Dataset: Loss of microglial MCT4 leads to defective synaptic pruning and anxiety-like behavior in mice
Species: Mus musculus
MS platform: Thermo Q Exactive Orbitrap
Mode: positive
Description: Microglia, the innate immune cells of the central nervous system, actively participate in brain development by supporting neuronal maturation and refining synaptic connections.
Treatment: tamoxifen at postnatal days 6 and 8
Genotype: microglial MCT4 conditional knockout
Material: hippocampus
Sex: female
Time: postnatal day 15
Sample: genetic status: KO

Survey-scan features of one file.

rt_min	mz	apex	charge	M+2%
1.92	611.339	2.1e4	-	-
1.92	423.740	2.0e4	-	-
1.92	274.183	1.9e4	-	-
1.92	153.091	1.9e4	-	-
1.92	531.328	1.9e4	-	-
1.92	880.513	1.8e4	-	-
1.92	234.170	1.3e4	-	-
1.92	176.055	1.3e4	-	-
1.92	81.505	1.3e4	-	-
1.92	89.729	1.3e4	-	-
1.93	372.311	5.8e5	1	-
1.93	808.585	5.4e5	1	-
1.93	734.570	4.3e5	1	-
1.93	810.601	4.2e5	1	18
1.93	300.290	3.5e5	1	-
1.93	706.539	1.7e5	-	-
1.93	84.508	1.6e5	-	-
1.93	724.528	1.4e5	1	16
1.93	282.279	1.4e5	1	-
1.93	731.607	8.8e4	1	20
1.93	750.544	7.4e4	1	-
1.93	84.619	6.8e4	-	-
1.93	155.143	6.2e4	-	-
1.93	785.580	4.7e4	-	-
1.93	781.557	4.0e4	-	-
1.93	87.062	3.0e4	-	-
1.93	855.573	2.9e4	1	-
1.93	133.064	2.4e4	-	-
1.93	357.302	2.2e4	-	-
1.93	89.841	2.2e4	-	-
1.93	777.563	2.1e4	-	-
1.93	528.309	2.1e4	-	-
1.93	835.604	2.0e4	-	-
1.93	771.576	1.9e4	2	-
1.93	622.408	1.9e4	-	-
1.93	90.065	1.7e4	-	-
1.93	184.069	1.7e4	-	-
1.93	81.617	1.6e4	-	-
1.93	311.222	1.5e4	-	-
1.93	774.032	1.5e4	-	-
